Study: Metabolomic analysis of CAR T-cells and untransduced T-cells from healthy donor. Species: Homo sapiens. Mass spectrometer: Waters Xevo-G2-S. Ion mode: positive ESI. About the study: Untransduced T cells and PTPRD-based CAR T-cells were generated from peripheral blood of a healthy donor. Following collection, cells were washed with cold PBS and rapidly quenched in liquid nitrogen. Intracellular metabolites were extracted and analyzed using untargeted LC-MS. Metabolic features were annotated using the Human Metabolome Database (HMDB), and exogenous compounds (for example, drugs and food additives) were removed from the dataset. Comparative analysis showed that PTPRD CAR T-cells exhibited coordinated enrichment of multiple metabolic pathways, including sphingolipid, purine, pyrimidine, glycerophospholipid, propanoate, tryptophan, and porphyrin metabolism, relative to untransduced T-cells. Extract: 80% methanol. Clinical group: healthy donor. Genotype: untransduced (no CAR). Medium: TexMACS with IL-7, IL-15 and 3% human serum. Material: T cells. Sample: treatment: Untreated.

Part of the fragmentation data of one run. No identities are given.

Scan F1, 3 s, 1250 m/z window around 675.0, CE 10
Mass  rel_int
72.94  0.242
84.97  0.934
96.97  0.506
97.98  0.360
104.97  0.196
106.96  0.305
120.96  0.579
122.96  0.648
124.97  0.301
132.91  0.361
133.92  0.329
136.07  0.183
140.97  0.348
149.92  0.176
151.93  0.380
154.99  0.183
180.93  0.383
182.95  0.263
195.93  0.177
198.95  0.474
200.94  0.179
201.06  0.930
209.89  0.634
226.94  0.211
227.90  0.165
250.92  0.218
279.12  1.000
280.12  0.188

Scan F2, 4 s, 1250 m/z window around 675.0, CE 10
Mass  rel_int
55.94  0.163
72.94  0.269
84.97  0.903
96.97  0.503
97.98  0.339
104.97  0.208
106.96  0.286
120.96  0.569
122.96  0.620
124.97  0.272
132.91  0.368
133.92  0.333
136.07  0.184
138.98  0.171
140.97  0.337
149.92  0.172
151.93  0.346
154.99  0.171
180.93  0.344
182.95  0.278
195.93  0.161
198.95  0.563
201.06  0.839
209.89  0.640
226.94  0.212
250.92  0.234
279.12  1.000
280.12  0.208

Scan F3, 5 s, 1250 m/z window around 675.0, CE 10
Mass  rel_int
55.94  0.181
72.94  0.252
84.97  1.000
96.97  0.554
97.98  0.364
104.97  0.194
106.96  0.329
120.96  0.595
122.96  0.674
124.97  0.295
132.91  0.399
133.92  0.347
136.07  0.184
138.98  0.188
140.97  0.343
149.92  0.180
151.93  0.369
154.99  0.194
168.97  0.172
180.93  0.399
182.95  0.281
198.95  0.515
201.06  0.871
209.89  0.712
226.94  0.195
250.92  0.233
279.12  0.984
280.12  0.211

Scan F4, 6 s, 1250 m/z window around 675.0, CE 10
Mass  rel_int
55.94  0.169
72.94  0.234
84.97  0.873
96.97  0.486
97.98  0.329
104.97  0.171
106.96  0.301
120.96  0.560
122.96  0.622
124.97  0.249
132.91  0.348
133.92  0.302
138.98  0.180
140.97  0.324
151.93  0.339
154.99  0.179
180.93  0.352
182.95  0.280
195.93  0.159
198.95  0.482
201.06  0.812
209.89  0.652
210.89  0.156
226.94  0.215
227.90  0.168
250.92  0.217
279.12  1.000
280.12  0.207

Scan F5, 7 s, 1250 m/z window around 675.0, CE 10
Mass  rel_int
72.94  0.249
84.97  0.899
96.97  0.504
97.98  0.346
104.97  0.193
106.96  0.311
120.96  0.577
122.96  0.595
124.97  0.279
132.91  0.366
133.92  0.316
136.07  0.161
140.97  0.345
149.92  0.165
151.93  0.368
154.99  0.164
166.97  0.161
168.97  0.166
180.93  0.394
182.95  0.285
198.95  0.473
201.06  0.841
209.89  0.687
210.89  0.172
226.94  0.209
250.92  0.228
279.12  1.000
280.12  0.200

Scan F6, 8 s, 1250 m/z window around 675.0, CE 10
Mass  rel_int
55.94  0.183
72.94  0.246
84.97  1.000
96.97  0.501
97.98  0.347
104.97  0.204
106.96  0.332
120.96  0.603
122.96  0.623
124.97  0.302
132.91  0.372
133.92  0.357
138.98  0.180
140.97  0.341
151.93  0.397
154.99  0.195
180.93  0.368
182.95  0.273
195.93  0.199
198.95  0.559
201.06  0.855
209.89  0.743
210.89  0.190
226.94  0.193
227.90  0.186
250.92  0.234
279.12  0.913
280.12  0.190

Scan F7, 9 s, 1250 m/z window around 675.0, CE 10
Mass  rel_int
72.94  0.254
84.97  1.000
96.97  0.525
97.98  0.368
104.97  0.208
106.96  0.290
120.96  0.576
122.96  0.646
124.97  0.296
132.91  0.381
133.92  0.360
136.07  0.189
138.98  0.190
140.97  0.349
149.92  0.179
151.93  0.407
154.99  0.198
180.93  0.378
182.95  0.279
195.93  0.187
198.95  0.527
201.06  0.832
209.89  0.725
210.90  0.182
226.94  0.204
250.92  0.225
279.12  0.917
280.12  0.184

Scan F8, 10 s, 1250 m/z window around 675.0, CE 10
Mass  rel_int
72.94  0.256
84.97  0.949
96.97  0.518
97.98  0.387
104.97  0.205
106.96  0.344
120.96  0.577
122.96  0.691
124.97  0.307
132.91  0.395
133.92  0.352
136.07  0.194
138.98  0.198
140.97  0.352
151.93  0.400
154.99  0.221
166.97  0.185
168.97  0.187
180.93  0.398
182.95  0.286
195.93  0.199
198.95  0.529
201.06  0.924
209.89  0.723
226.94  0.209
250.92  0.294
279.12  1.000
280.12  0.220

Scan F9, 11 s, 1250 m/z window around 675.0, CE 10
Mass  rel_int
72.94  0.236
84.97  0.979
96.97  0.542
97.98  0.343
104.97  0.205
106.96  0.316
120.96  0.604
122.96  0.639
124.97  0.313
132.92  0.404
133.92  0.331
140.97  0.343
149.92  0.179
151.93  0.403
154.99  0.201
180.94  0.382
182.95  0.297
195.93  0.179
198.95  0.559
201.06  0.887
209.89  0.765
210.89  0.187
226.94  0.232
227.90  0.188
250.92  0.249
268.93  0.180
279.12  1.000
280.12  0.223

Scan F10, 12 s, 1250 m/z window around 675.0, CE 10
Mass  rel_int
72.94  0.221
84.97  1.000
96.97  0.524
97.98  0.362
104.97  0.213
106.96  0.323
120.96  0.585
122.96  0.687
124.97  0.266
132.91  0.336
133.92  0.331
138.98  0.178
140.97  0.353
149.92  0.187
151.93  0.409
154.99  0.188
168.97  0.182
180.93  0.385
182.95  0.275
195.93  0.176
198.95  0.530
201.06  0.862
209.89  0.710
226.94  0.213
227.90  0.187
250.92  0.228
279.12  0.932
280.12  0.195

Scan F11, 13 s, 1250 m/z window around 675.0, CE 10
Mass  rel_int
55.94  0.182
72.94  0.273
84.97  1.000
96.97  0.539
97.98  0.373
104.97  0.206
106.96  0.330
120.96  0.577
122.96  0.680
124.97  0.290
132.91  0.407
133.92  0.362
136.07  0.175
138.98  0.195
140.97  0.373
149.92  0.181
151.93  0.369
154.99  0.215
180.93  0.412
182.95  0.288
195.93  0.205
198.95  0.539
201.06  0.858
209.89  0.680
226.94  0.231
250.92  0.264
279.12  0.895
280.12  0.198

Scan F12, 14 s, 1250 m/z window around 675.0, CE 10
Mass  rel_int
72.94  0.232
84.97  0.978
96.97  0.465
97.98  0.344
104.97  0.203
106.96  0.316
120.96  0.563
122.96  0.662
124.97  0.292
132.91  0.361
133.92  0.331
136.07  0.171
138.98  0.216
140.97  0.365
149.92  0.171
151.93  0.362
154.99  0.190
180.93  0.401
182.95  0.279
195.93  0.192
198.95  0.527
201.06  0.836
209.89  0.659
210.89  0.177
226.94  0.214
250.92  0.211
279.12  1.000
280.12  0.207

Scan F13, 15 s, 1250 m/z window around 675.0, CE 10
Mass  rel_int
72.94  0.263
84.97  1.000
96.97  0.518
97.98  0.391
104.97  0.208
106.96  0.326
120.96  0.604
122.96  0.684
124.97  0.302
132.91  0.425
133.92  0.329
136.07  0.184
138.98  0.183
140.97  0.372
149.92  0.186
151.93  0.395
154.99  0.192
168.97  0.193
180.93  0.386
182.95  0.291
195.93  0.195
198.95  0.573
201.06  0.796
209.89  0.720
226.94  0.230
250.92  0.228
279.12  0.949
280.12  0.213

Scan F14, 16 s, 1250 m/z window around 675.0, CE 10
Mass  rel_int
55.94  0.175
72.94  0.234
84.97  1.000
96.97  0.529
97.98  0.337
104.97  0.196
106.96  0.313
120.96  0.589
122.96  0.644
124.97  0.306
132.91  0.353
133.92  0.328
136.07  0.196
138.98  0.192
140.97  0.337
149.92  0.175
151.93  0.399
168.97  0.175
180.93  0.378
182.95  0.273
198.95  0.535
201.06  0.867
209.89  0.677
226.94  0.205
227.90  0.174
250.92  0.234
279.12  0.936
280.12  0.203

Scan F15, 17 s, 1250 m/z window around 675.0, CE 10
Mass  rel_int
55.94  0.172
72.94  0.264
84.97  1.000
96.97  0.511
97.98  0.339
104.97  0.204
106.96  0.352
120.96  0.609
122.96  0.683
124.97  0.310
132.91  0.382
133.92  0.328
138.98  0.271
140.97  0.365
149.92  0.195
151.93  0.405
154.99  0.209
180.93  0.385
182.95  0.301
195.93  0.173
198.95  0.546
201.06  0.823
209.89  0.688
210.89  0.191
226.94  0.247
250.92  0.233
279.12  0.935
280.12  0.188

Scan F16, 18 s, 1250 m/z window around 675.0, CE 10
Mass  rel_int
72.94  0.233
84.97  1.000
96.97  0.492
97.98  0.338
104.97  0.202
106.96  0.310
120.96  0.609
122.96  0.675
124.97  0.281
132.91  0.372
133.92  0.342
136.07  0.174
138.98  0.209
140.97  0.345
149.92  0.186
151.93  0.377
154.99  0.190
180.93  0.387
182.95  0.297
195.93  0.180
198.95  0.547
201.06  0.802
209.89  0.691
226.94  0.223
227.90  0.173
250.92  0.260
279.12  0.931
280.12  0.176

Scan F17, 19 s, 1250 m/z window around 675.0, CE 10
Mass  rel_int
55.94  0.175
72.94  0.250
84.97  1.000
96.97  0.492
97.98  0.355
104.97  0.195
106.96  0.313
120.96  0.587
122.96  0.656
124.97  0.307
132.91  0.363
133.92  0.309
138.98  0.172
140.97  0.376
151.93  0.386
154.99  0.188
168.97  0.176
180.93  0.387
182.95  0.282
195.93  0.171
198.95  0.561
201.06  0.808
209.89  0.672
226.94  0.245
249.86  0.182
250.92  0.241
279.12  0.933
280.12  0.187

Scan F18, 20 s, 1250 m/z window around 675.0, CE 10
Mass  rel_int
72.94  0.232
84.97  1.000
96.97  0.488
97.98  0.358
104.97  0.204
106.96  0.301
120.96  0.625
122.96  0.686
124.97  0.303
132.91  0.364
133.92  0.327
138.98  0.189
140.97  0.362
149.92  0.175
151.93  0.366
154.99  0.216
168.97  0.197
180.93  0.409
182.95  0.285
195.93  0.187
198.95  0.562
201.06  0.793
209.89  0.711
210.89  0.187
226.94  0.233
250.92  0.245
279.12  0.891
280.12  0.175

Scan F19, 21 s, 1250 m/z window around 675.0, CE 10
Mass  rel_int
72.94  0.215
84.97  1.000
96.97  0.479
97.98  0.323
104.97  0.187
106.96  0.303
120.96  0.565
122.96  0.663
124.97  0.267
132.91  0.344
133.92  0.313
136.07  0.168
138.98  0.188
140.97  0.328
149.92  0.175
151.94  0.370
154.99  0.166
180.93  0.367
182.95  0.264
195.93  0.172
198.95  0.503
201.06  0.763
209.89  0.626
210.89  0.171
226.94  0.219
250.92  0.217
279.12  0.918
280.12  0.196

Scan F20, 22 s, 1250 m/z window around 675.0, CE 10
Mass  rel_int
72.94  0.251
84.97  1.000
96.97  0.509
97.98  0.341
104.97  0.203
106.96  0.316
120.96  0.561
122.96  0.667
124.97  0.291
132.91  0.369
133.92  0.308
138.98  0.189
140.97  0.361
151.93  0.386
154.99  0.190
166.97  0.182
168.97  0.185
180.93  0.395
182.95  0.271
198.95  0.567
201.06  0.802
209.89  0.729
210.90  0.176
226.94  0.228
249.86  0.198
250.92  0.228
279.12  0.914
280.12  0.194

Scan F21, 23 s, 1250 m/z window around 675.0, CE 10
Mass  rel_int
72.94  0.235
84.97  1.000
96.97  0.471
97.98  0.330
104.97  0.199
106.96  0.314
120.96  0.610
122.96  0.683
124.97  0.281
132.91  0.363
133.92  0.312
136.07  0.179
140.97  0.371
149.92  0.195
151.93  0.401
154.99  0.197
168.97  0.182
180.93  0.408
182.95  0.293
195.93  0.178
198.95  0.557
201.06  0.802
209.89  0.668
210.89  0.175
226.94  0.216
250.92  0.229
279.12  0.956
280.12  0.193

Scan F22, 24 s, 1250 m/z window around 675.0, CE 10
Mass  rel_int
55.94  0.167
72.94  0.221
84.97  1.000
96.97  0.491
97.98  0.343
104.97  0.199
106.96  0.314
120.96  0.565
122.96  0.661
124.97  0.292
132.91  0.364
133.92  0.318
138.98  0.195
140.97  0.349
149.92  0.177
151.93  0.383
154.99  0.192
168.97  0.169
180.93  0.380
182.95  0.285
198.95  0.525
201.06  0.804
209.89  0.693
210.89  0.172
226.94  0.212
250.92  0.232
279.12  0.893
280.12  0.179

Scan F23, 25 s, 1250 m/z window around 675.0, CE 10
Mass  rel_int
72.94  0.248
84.97  1.000
96.97  0.510
97.98  0.346
104.97  0.170
106.96  0.321
120.96  0.614
122.96  0.658
124.97  0.270
132.91  0.352
133.92  0.319
136.07  0.173
140.97  0.357
149.92  0.169
151.93  0.368
154.99  0.207
168.97  0.175
180.93  0.396
182.95  0.287
195.93  0.176
198.95  0.522
201.06  0.825
209.89  0.661
210.89  0.177
226.94  0.213
250.92  0.219
279.12  0.865
280.12  0.177

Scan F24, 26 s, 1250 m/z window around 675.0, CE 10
Mass  rel_int
72.94  0.229
84.97  1.000
96.97  0.507
97.98  0.327
104.97  0.206
106.96  0.341
120.96  0.596
122.96  0.694
124.97  0.270
132.91  0.371
133.92  0.316
136.07  0.179
138.98  0.257
140.97  0.369
151.93  0.403
154.99  0.205
166.97  0.178
180.93  0.425
182.95  0.299
195.93  0.191
198.95  0.534
201.06  0.811
209.89  0.717
210.89  0.174
226.94  0.229
250.92  0.235
279.12  0.947
280.12  0.191

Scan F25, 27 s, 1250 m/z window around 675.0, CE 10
Mass  rel_int
72.94  0.240
84.97  1.000
96.97  0.500
97.98  0.341
104.97  0.213
106.96  0.338
120.96  0.578
122.96  0.636
124.97  0.294
132.91  0.364
133.92  0.319
136.07  0.199
138.98  0.192
140.97  0.367
149.92  0.194
151.93  0.341
154.99  0.212
168.97  0.195
180.93  0.381
182.95  0.285
195.93  0.184
198.95  0.554
201.06  0.796
209.89  0.702
226.94  0.235
250.92  0.222
279.12  0.932
280.12  0.183

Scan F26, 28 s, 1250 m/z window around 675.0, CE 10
Mass  rel_int
72.94  0.230
84.97  1.000
96.97  0.495
97.98  0.346
104.97  0.215
106.96  0.344
120.96  0.577
122.96  0.681
124.97  0.303
132.91  0.348
133.92  0.320
138.98  0.177
140.97  0.353
149.92  0.182
151.93  0.359
154.99  0.212
168.97  0.176
180.94  0.419
182.95  0.271
195.93  0.180
198.95  0.548
201.06  0.792
209.89  0.688
210.89  0.183
226.94  0.221
250.92  0.231
279.12  0.931
280.12  0.188

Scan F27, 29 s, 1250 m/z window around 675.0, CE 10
Mass  rel_int
72.94  0.235
84.97  1.000
96.97  0.500
97.98  0.342
104.97  0.202
106.96  0.305
120.96  0.614
122.96  0.632
124.97  0.299
132.91  0.333
133.92  0.325
136.07  0.180
138.98  0.185
140.97  0.373
151.93  0.377
154.99  0.211
168.97  0.180
180.94  0.380
182.95  0.285
195.93  0.195
198.95  0.543
201.06  0.785
209.89  0.669
210.89  0.174
226.94  0.232
250.92  0.260
279.12  0.873
280.12  0.188

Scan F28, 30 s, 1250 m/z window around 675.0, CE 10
Mass  rel_int
72.94  0.237
84.97  1.000
96.97  0.498
97.98  0.335
104.97  0.205
106.96  0.328
120.96  0.592
122.96  0.628
124.97  0.280
132.91  0.345
133.92  0.321
138.98  0.181
140.97  0.356
149.92  0.173
151.93  0.372
154.99  0.186
168.97  0.172
180.94  0.370
182.95  0.310
195.93  0.197
198.95  0.519
201.06  0.765
209.89  0.633
226.94  0.217
249.86  0.168
250.92  0.227
279.12  0.877
280.12  0.183

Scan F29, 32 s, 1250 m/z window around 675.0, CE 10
Mass  rel_int
72.94  0.239
84.97  1.000
96.97  0.476
97.98  0.351
104.97  0.212
106.96  0.343
120.96  0.581
122.96  0.671
124.97  0.324
132.91  0.366
133.92  0.316
136.07  0.181
138.98  0.188
140.97  0.366
151.93  0.360
154.99  0.204
168.97  0.181
180.93  0.399
182.95  0.280
195.93  0.191
198.95  0.558
201.06  0.805
209.89  0.686
210.89  0.170
226.94  0.224
250.92  0.223
279.12  0.911
280.12  0.187

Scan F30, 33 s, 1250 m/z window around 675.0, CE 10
Mass  rel_int
72.94  0.225
84.97  1.000
96.97  0.491
97.98  0.334
104.97  0.187
106.96  0.324
120.96  0.585
122.96  0.681
124.97  0.277
132.91  0.328
133.92  0.311
136.07  0.176
138.98  0.195
140.97  0.342
149.92  0.188
151.93  0.351
154.99  0.195
180.94  0.385
182.95  0.282
195.93  0.165
198.95  0.533
201.06  0.774
209.89  0.642
226.94  0.209
227.90  0.162
250.92  0.205
279.12  0.969
280.12  0.190

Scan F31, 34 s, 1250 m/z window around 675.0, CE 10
Mass  rel_int
72.94  0.203
84.97  1.000
96.97  0.471
97.98  0.336
104.97  0.202
106.96  0.320
112.12  0.222
120.96  0.538
122.96  0.627
124.97  0.264
132.91  0.329
133.92  0.302
136.07  0.163
138.98  0.185
140.97  0.328
151.93  0.340
154.99  0.176
180.93  0.391
182.95  0.275
195.93  0.172
198.95  0.506
201.06  0.788
209.89  0.634
226.94  0.216
249.86  0.160
250.92  0.200
279.12  0.866
280.12  0.196

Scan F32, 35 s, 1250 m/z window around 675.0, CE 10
Mass  rel_int
72.94  0.204
84.09  0.203
84.97  1.000
96.97  0.456
97.98  0.310
104.97  0.161
106.96  0.285
112.12  0.353
120.96  0.544
122.96  0.590
124.97  0.286
129.15  0.169
132.91  0.325
133.92  0.263
140.97  0.324
149.92  0.163
151.93  0.321
154.99  0.202
168.97  0.167
180.93  0.339
182.95  0.266
198.95  0.503
201.06  0.760
209.89  0.599
226.94  0.186
250.92  0.208
279.12  0.813
280.12  0.162

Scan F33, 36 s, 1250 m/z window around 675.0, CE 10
Mass  rel_int
72.94  0.237
84.09  0.252
84.97  1.000
96.97  0.473
97.98  0.366
104.97  0.157
106.96  0.310
112.12  0.439
120.96  0.495
122.96  0.620
124.97  0.282
132.91  0.326
133.92  0.315
138.98  0.157
140.97  0.355
151.93  0.370
154.99  0.207
180.93  0.277
182.95  0.208
195.93  0.155
198.95  0.412
201.06  0.759
209.89  0.617
210.89  0.165
226.94  0.177
250.92  0.227
279.12  0.865
280.12  0.168

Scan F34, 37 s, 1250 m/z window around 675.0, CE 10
Mass  rel_int
55.94  0.078
68.99  0.083
72.94  0.120
84.09  0.125
84.97  1.000
96.97  0.222
97.98  0.196
106.96  0.100
110.02  0.155
112.12  0.208
120.96  0.137
122.96  0.191
124.97  0.107
132.91  0.107
133.92  0.096
140.93  0.114
140.97  0.129
151.93  0.143
154.99  0.084
198.95  0.122
201.06  0.338
209.89  0.162
214.94  0.083
249.86  0.091
250.92  0.076
279.12  0.409
280.12  0.084
311.86  0.081

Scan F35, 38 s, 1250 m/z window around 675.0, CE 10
Mass  rel_int
68.99  0.080
71.96  0.032
72.94  0.031
82.02  0.032
84.09  0.040
84.97  1.000
85.06  0.033
88.96  0.031
96.94  0.039
96.97  0.050
97.98  0.054
108.97  0.067
109.97  0.031
110.02  0.157
112.12  0.077
124.95  0.035
126.00  0.031
138.98  0.033
140.93  0.214
156.90  0.046
170.94  0.066
182.98  0.078
194.92  0.038
198.96  0.159
201.06  0.099
214.94  0.244
230.91  0.034
279.12  0.119

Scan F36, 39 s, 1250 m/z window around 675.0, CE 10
Mass  rel_int
68.99  0.069
71.96  0.033
82.02  0.030
84.97  1.000
85.06  0.040
88.96  0.031
96.94  0.044
108.97  0.085
109.97  0.034
110.02  0.148
112.12  0.042
124.95  0.043
126.00  0.033
138.98  0.039
140.93  0.260
156.90  0.035
170.94  0.093
178.93  0.031
182.98  0.116
183.98  0.034
184.98  0.039
194.91  0.034
198.96  0.237
199.96  0.042
200.96  0.043
201.06  0.057
214.94  0.398
279.12  0.069

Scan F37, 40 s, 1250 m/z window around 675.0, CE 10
Mass  rel_int
68.99  0.067
71.96  0.036
82.02  0.031
84.97  1.000
85.06  0.042
88.96  0.032
96.93  0.043
108.97  0.088
109.97  0.033
110.02  0.140
112.12  0.033
124.95  0.045
126.00  0.032
138.98  0.039
140.93  0.280
154.96  0.033
170.94  0.108
182.98  0.126
183.98  0.038
184.98  0.040
194.91  0.036
198.96  0.277
199.96  0.046
200.95  0.048
201.06  0.050
214.94  0.458
279.12  0.062
344.91  0.037

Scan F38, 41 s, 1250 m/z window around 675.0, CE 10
Mass  rel_int
68.99  0.066
71.96  0.033
84.97  1.000
85.06  0.043
88.96  0.031
96.94  0.045
108.97  0.086
109.97  0.032
110.02  0.142
112.12  0.033
124.95  0.047
126.00  0.032
138.98  0.038
140.93  0.300
154.96  0.035
170.94  0.117
182.98  0.129
183.98  0.040
184.98  0.043
194.91  0.034
198.96  0.290
199.96  0.050
200.96  0.050
201.06  0.050
214.94  0.516
222.92  0.032
279.12  0.055
344.91  0.048

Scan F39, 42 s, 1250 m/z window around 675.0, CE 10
Mass  rel_int
84.97  0.647
90.98  0.330
110.02  0.105
112.12  0.095
140.93  0.235
158.98  0.442
170.94  0.102
182.98  0.106
198.96  0.276
214.94  0.532
220.95  0.385
226.97  1.000
242.95  0.208
272.97  0.142
282.93  0.188
288.95  0.789
304.92  0.105
334.94  0.099
344.91  0.112
350.92  0.277
356.94  0.064
362.96  0.126
402.94  0.073
418.91  0.187
424.93  0.165
430.95  0.095
480.89  0.064
486.91  0.142

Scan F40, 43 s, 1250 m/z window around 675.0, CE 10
Mass  rel_int
90.98  0.197
158.98  0.357
174.95  0.063
220.95  0.181
226.97  1.000
242.95  0.270
272.97  0.094
288.95  0.513
294.96  0.051
304.92  0.084
350.92  0.059
356.94  0.066
362.96  0.275
378.93  0.064
408.95  0.073
418.92  0.060
424.93  0.222
430.95  0.283
446.93  0.059
486.91  0.070
492.93  0.086
498.94  0.090
560.92  0.078
566.94  0.090
628.91  0.066
634.93  0.059
696.91  0.060
702.92  0.067

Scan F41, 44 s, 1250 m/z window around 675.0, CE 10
Mass  rel_int
90.98  0.160
158.98  0.351
174.95  0.070
220.95  0.093
226.97  1.000
227.12  0.050
242.95  0.321
272.97  0.055
288.95  0.287
294.96  0.061
304.92  0.058
362.96  0.344
378.93  0.091
408.95  0.053
424.93  0.156
430.95  0.378
446.93  0.088
492.93  0.064
498.94  0.132
560.92  0.063
566.94  0.134
628.91  0.055
634.93  0.095
696.91  0.051
702.92  0.107
770.92  0.080
838.91  0.068
906.90  0.056

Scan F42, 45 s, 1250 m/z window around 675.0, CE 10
Mass  rel_int
90.98  0.156
106.96  0.045
158.98  0.359
174.95  0.079
220.95  0.057
226.97  1.000
227.12  0.052
242.95  0.367
258.92  0.059
288.95  0.185
294.96  0.066
362.96  0.392
378.93  0.112
424.93  0.110
430.95  0.445
446.93  0.115
492.93  0.047
498.94  0.156
560.92  0.046
566.94  0.161
582.91  0.046
634.93  0.118
702.92  0.137
770.92  0.104
838.91  0.092
906.90  0.074
974.90  0.057
1042.89  0.053

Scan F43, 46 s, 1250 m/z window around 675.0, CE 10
Mass  rel_int
90.98  0.153
106.96  0.050
122.93  0.050
158.98  0.371
174.95  0.089
226.97  1.000
227.12  0.053
242.95  0.417
258.92  0.073
288.95  0.110
294.96  0.070
362.96  0.417
378.93  0.131
424.93  0.070
430.95  0.480
446.93  0.136
498.94  0.169
514.92  0.053
566.94  0.180
582.91  0.055
634.93  0.129
702.93  0.154
770.92  0.118
838.91  0.102
906.90  0.086
974.90  0.067
1042.89  0.061
1110.88  0.054

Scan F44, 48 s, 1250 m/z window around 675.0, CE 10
Mass  rel_int
90.98  0.215
112.91  0.191
122.93  0.181
158.98  0.409
164.94  0.354
186.93  1.000
202.90  0.175
216.94  0.288
226.97  0.910
232.92  0.178
242.95  0.391
244.89  0.282
254.92  0.488
270.90  0.121
288.88  0.240
312.88  0.220
322.91  0.450
328.88  0.306
350.86  0.120
362.96  0.141
390.91  0.124
430.95  0.134
448.87  0.122
458.90  0.157
516.86  0.129
526.89  0.177
584.86  0.123
594.89  0.122

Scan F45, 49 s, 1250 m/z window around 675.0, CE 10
Mass  rel_int
80.95  0.223
96.93  0.311
98.93  0.136
112.91  0.590
114.90  0.300
164.94  0.449
180.92  0.163
186.93  0.541
191.06  0.132
202.90  0.123
206.91  0.187
208.91  0.129
216.94  0.495
218.94  0.166
222.89  0.123
226.97  0.212
232.92  0.277
244.89  0.465
246.89  0.158
260.87  0.182
261.11  0.134
283.09  1.000
299.07  0.932
301.07  0.125
302.85  0.266
304.85  0.202
318.83  0.138
328.87  0.120

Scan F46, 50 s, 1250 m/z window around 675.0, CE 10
Mass  rel_int
80.95  0.111
96.93  0.125
112.90  0.198
114.90  0.092
164.94  0.467
170.00  0.076
180.92  0.188
186.93  0.161
191.06  0.102
196.88  0.116
198.88  0.091
207.99  0.086
214.02  0.172
244.89  0.158
254.84  0.114
256.84  0.144
258.84  0.074
261.11  0.146
271.99  0.116
277.08  0.158
283.09  1.000
284.10  0.116
288.88  0.083
299.07  0.749
300.07  0.086
301.07  0.102
302.85  0.112
304.85  0.102

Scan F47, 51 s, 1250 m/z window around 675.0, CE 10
Mass  rel_int
80.98  0.138
98.99  0.117
104.12  0.115
112.90  0.122
164.94  1.000
170.00  0.084
180.92  0.310
186.93  0.290
191.06  0.100
196.89  0.093
207.99  0.080
214.02  0.435
239.13  0.266
244.89  0.170
261.11  0.209
262.10  0.085
271.99  0.169
283.09  0.864
284.10  0.098
288.88  0.274
299.07  0.432
302.85  0.100
304.86  0.159
306.90  0.101
328.88  0.101
355.98  0.236
371.95  0.087
497.93  0.079

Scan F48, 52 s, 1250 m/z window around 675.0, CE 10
Mass  rel_int
80.98  0.196
98.99  0.142
112.90  0.092
164.94  1.000
180.92  0.321
186.93  0.303
196.89  0.084
214.02  0.203
239.13  0.182
244.89  0.164
261.11  0.116
266.90  0.074
271.99  0.069
283.09  0.358
288.88  0.349
299.07  0.182
302.85  0.093
304.86  0.187
306.90  0.142
322.87  0.069
328.88  0.130
355.98  0.141
364.86  0.076
386.85  0.084
430.84  0.100
446.81  0.063
448.85  0.064
497.93  0.061

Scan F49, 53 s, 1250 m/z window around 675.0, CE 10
Mass  rel_int
80.98  0.193
98.99  0.140
112.90  0.094
164.94  1.000
180.92  0.343
186.93  0.331
196.89  0.088
202.90  0.065
214.02  0.100
239.13  0.162
244.89  0.186
246.89  0.062
261.11  0.073
266.90  0.080
283.09  0.327
288.88  0.370
299.07  0.159
302.85  0.106
304.86  0.209
306.90  0.159
322.87  0.081
328.88  0.145
355.98  0.075
364.86  0.088
386.85  0.091
430.84  0.112
446.81  0.071
448.85  0.073

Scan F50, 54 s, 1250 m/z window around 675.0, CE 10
Mass  rel_int
80.98  0.194
98.99  0.142
112.90  0.089
136.07  0.255
164.94  1.000
180.92  0.339
186.93  0.299
196.89  0.084
214.02  0.080
239.13  0.165
244.89  0.169
261.11  0.084
266.90  0.093
279.12  0.072
283.09  0.329
288.88  0.361
299.07  0.160
302.85  0.102
304.86  0.202
306.90  0.148
322.87  0.080
328.88  0.127
364.86  0.089
374.06  0.067
386.85  0.089
414.05  0.097
430.84  0.099
448.85  0.072

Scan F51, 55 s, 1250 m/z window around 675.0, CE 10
Mass  rel_int
80.98  0.104
85.04  0.167
98.99  0.078
119.05  0.088
124.95  0.118
136.07  1.000
137.07  0.078
142.96  0.076
158.06  0.075
164.94  0.484
180.92  0.136
186.93  0.109
204.14  0.084
239.13  0.075
257.00  0.068
266.90  0.075
283.09  0.168
288.88  0.161
299.07  0.085
304.86  0.073
348.10  0.153
370.08  0.117
374.06  0.308
392.07  0.293
408.05  0.098
414.05  0.306
430.03  0.104
472.02  0.074
